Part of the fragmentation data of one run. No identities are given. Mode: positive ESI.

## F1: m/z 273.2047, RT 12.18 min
strong (>30%): 143.0723 161.0672
medium (5-30%): 129.0281 241.1766
weak (<5%): 111.1256 215.1921 217.2514 227.2755 228.1055 229.1605 230.2520 243.1754 244.1223 255.2455 273.2086

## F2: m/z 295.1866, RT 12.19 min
strong (>30%): 183.0999 232.9044
medium (5-30%): 233.9161 251.0834 252.1771 264.3192 265.1632 277.2560
weak (<5%): 129.1460 163.2092 171.1376 181.2180 185.2362 204.9446 207.0291 218.9746 223.1090 235.1824 237.1564 238.2884 250.1823 254.2599 259.3053 267.0959 278.1739 279.3155 280.3451 286.0230

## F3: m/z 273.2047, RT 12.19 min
strong (>30%): 143.0878 161.1113
medium (5-30%): 129.0653 241.2337
weak (<5%): 111.1383 203.1867 217.2046 227.2770 228.2580 230.2354 231.2770 240.3002 243.2649 245.0748 255.2513 259.1530 264.2753

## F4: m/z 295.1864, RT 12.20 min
strong (>30%): 183.0741 232.9093
medium (5-30%): 219.0606 234.0207 251.0996 252.2559 263.1372 264.1916 265.1772 267.2196
weak (<5%): 171.1432 185.0916 209.2085 211.2459 223.1510 235.1878 236.1233 237.2752 238.2253 249.2314 250.2286 254.2667 259.2787 266.2694 276.2735 278.2983 279.2984 280.2070

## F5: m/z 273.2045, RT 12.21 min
strong (>30%): 143.0735 161.0804
medium (5-30%): 129.0786 228.1959 230.2136 241.2043
weak (<5%): 111.0725 199.0926 214.1444 215.2373 217.1986 227.1599 229.1965 231.2138 243.1805 244.2788 245.2881 255.1034 273.2010

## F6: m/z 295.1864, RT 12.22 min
strong (>30%): 183.1235 232.9722
medium (5-30%): 233.9134 265.2395 277.3058 280.3512
weak (<5%): 137.1104 161.2020 179.2123 184.0542 197.2058 199.1710 211.2653 219.0114 221.2104 223.0865 224.2000 225.2624 240.2961 250.3148 251.1179 252.1277 255.1934 266.1867 267.2891 278.0864 279.2582 281.3030

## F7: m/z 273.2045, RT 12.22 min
strong (>30%): 143.0857 161.0761
medium (5-30%): 129.1057 228.2088 241.2122
weak (<5%): 110.9870 202.1529 210.9564 215.2228 216.2333 217.2701 227.2063 229.2027 230.1997 231.2666 239.9766 242.2021 243.1913 245.1883 255.2458 256.2151

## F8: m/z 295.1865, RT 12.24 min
strong (>30%): 183.0474 232.8857
medium (5-30%): 233.9746 251.0461 263.3123 264.2456 265.1795 267.1927 276.8075
weak (<5%): 197.1899 211.1888 218.9836 235.0861 237.1797 238.2202 239.2012 249.2251 252.2397 253.2161 254.2075 259.3115 262.2680 266.1971 268.2069 278.2437 280.3127 281.2992 293.3027

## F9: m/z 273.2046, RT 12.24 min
strong (>30%): 143.0698 161.1011
medium (5-30%): 111.1343 129.0367 228.1898 241.1458
weak (<5%): 160.0748 187.2017 196.1178 213.1873 215.1693 216.2537 227.2163 229.0927 230.1467 231.2119 242.2903 243.1749 245.1577 255.1028 256.0777 259.2953

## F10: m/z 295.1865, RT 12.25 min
strong (>30%): 183.0923 232.8990
medium (5-30%): 233.8839 251.1068 252.1759 263.2202 265.1773 277.2935
weak (<5%): 170.9933 199.1512 202.9998 207.1572 218.8959 223.0760 225.1739 237.1302 238.2331 239.2873 245.2661 250.3163 253.1862 259.0775 264.1922 266.2238 267.1318 278.2666 280.2861 281.3494

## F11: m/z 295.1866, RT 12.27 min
strong (>30%): 183.1399 232.9368
medium (5-30%): 233.9709 251.0838 253.3002 263.3201 264.2979 265.0688
weak (<5%): 95.0825 123.0710 135.1582 161.1702 184.1906 199.1107 211.1673 218.9672 223.0602 235.0406 237.2392 239.2469 249.1425 250.1782 252.1376 266.3354 278.2353 279.2569 280.2737 286.8234

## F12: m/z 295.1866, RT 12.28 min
strong (>30%): 232.9191
medium (5-30%): 183.0410 233.9340 238.2312 250.7868 263.2369 265.2215 267.2022 277.3263
weak (<5%): 135.1714 171.0467 217.2717 218.9843 235.2134 237.2864 239.1212 249.2837 252.1676 253.2451 254.2432 266.1907 278.3341 279.3398 280.2000 281.3123

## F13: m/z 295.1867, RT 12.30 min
strong (>30%): 232.8925
medium (5-30%): 183.0530 233.9315 251.1488 263.2300 264.2612 265.1491 277.2942
weak (<5%): 141.0593 171.1999 199.2071 219.0224 221.2170 223.0784 234.9958 239.2547 245.3086 250.2252 252.1802 253.1921 254.2415 266.1938 267.2151 278.3384

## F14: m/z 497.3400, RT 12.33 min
strong (>30%): 478.6905
weak (<5%): 185.1804

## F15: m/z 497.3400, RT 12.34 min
strong (>30%): 478.6620 479.4506
weak (<5%): 185.0924

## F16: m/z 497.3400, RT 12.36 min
strong (>30%): 478.6870
medium (5-30%): 479.4109
weak (<5%): 185.1783 480.0712

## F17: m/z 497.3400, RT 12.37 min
strong (>30%): 184.1016 479.3689
medium (5-30%): 185.0933
weak (<5%): 258.1967 480.0002

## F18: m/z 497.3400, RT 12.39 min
strong (>30%): 184.0825 479.3432
medium (5-30%): 185.0792
weak (<5%): 258.1754 419.3583 479.9746

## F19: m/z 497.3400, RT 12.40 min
strong (>30%): 184.0756 478.3940 479.3734
medium (5-30%): 185.0539
weak (<5%): 480.0452

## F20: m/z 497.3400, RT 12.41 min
strong (>30%): 478.5682
medium (5-30%): 184.0823 479.3369
weak (<5%): 185.0798

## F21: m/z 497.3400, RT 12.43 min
strong (>30%): 184.0771 479.3390
medium (5-30%): 185.0465
weak (<5%): 258.1876 419.3159 479.9758

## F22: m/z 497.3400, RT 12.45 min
strong (>30%): 478.6699 479.4053
weak (<5%): 185.1060

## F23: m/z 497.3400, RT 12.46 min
strong (>30%): 184.0836 478.4408 479.3959
medium (5-30%): 185.0502

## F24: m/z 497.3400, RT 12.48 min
strong (>30%): 184.0555 478.3795 479.3301
medium (5-30%): 185.0336
weak (<5%): 479.9305

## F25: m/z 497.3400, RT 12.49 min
strong (>30%): 184.1265 479.4188
medium (5-30%): 185.0957
weak (<5%): 258.2064 480.1220

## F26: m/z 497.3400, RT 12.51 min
strong (>30%): 478.5387
medium (5-30%): 184.1154 479.3506
weak (<5%): 185.0825 479.9868

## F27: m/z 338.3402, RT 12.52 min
strong (>30%): 111.1328 123.1574 128.1486 135.1483 139.1446 142.1580 149.1685 153.1964 156.1777 163.1513 164.1871 177.2144 178.1850 184.1862 191.2067 198.1743 205.2275 212.2184 219.2660 226.2642 227.2522 241.3016 255.3156 279.1207 282.3251 283.3224 311.0759 323.1352

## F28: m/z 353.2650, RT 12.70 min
strong (>30%): 293.0797 308.2819 309.1949 311.3010 321.2778 322.3720 323.1565 325.1520 335.2137
medium (5-30%): 137.1667 166.9659 175.2266 177.2024 184.1588 219.1328 257.1483 266.2892 280.3506 281.2773 290.7134 294.2571 297.2941 310.2460 324.2042 325.9586 330.1927 338.3878 351.4115

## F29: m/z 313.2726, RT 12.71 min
strong (>30%): 95.1197 109.1338 239.2596 257.3157
medium (5-30%): 103.0968 111.1393 123.1603 125.1436 137.1546 151.1655 165.1793 221.2475 281.3222
weak (<5%): 93.1285 117.0974 139.1670 145.1396 159.1458 173.1868 187.1263 201.1483 219.2723 267.1317 268.2453 269.2588 270.2037 285.1385 295.2256

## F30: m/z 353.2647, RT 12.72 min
strong (>30%): 282.3318 293.0776 295.3187 297.2985 307.2765 308.3295 309.2733 310.2247 320.3543 321.3228 323.1945 325.0895
medium (5-30%): 113.1007 189.0523 194.9948 202.1890 235.1209 240.1779 241.2339 251.1034 265.0850 279.3301 281.2781 296.3225 303.2222 311.1639 324.1378 341.0330

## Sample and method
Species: Homo sapiens
Mass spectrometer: LTQ Orbitrap Velos (Thermo Scientific)
Preparation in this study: Plasma extraction, reverse phase LC-MS on LTQ Orbitrap Velos, positive electrospray ionization, two analytical batches with pooled QC injections.
Material: maternal plasma
Project: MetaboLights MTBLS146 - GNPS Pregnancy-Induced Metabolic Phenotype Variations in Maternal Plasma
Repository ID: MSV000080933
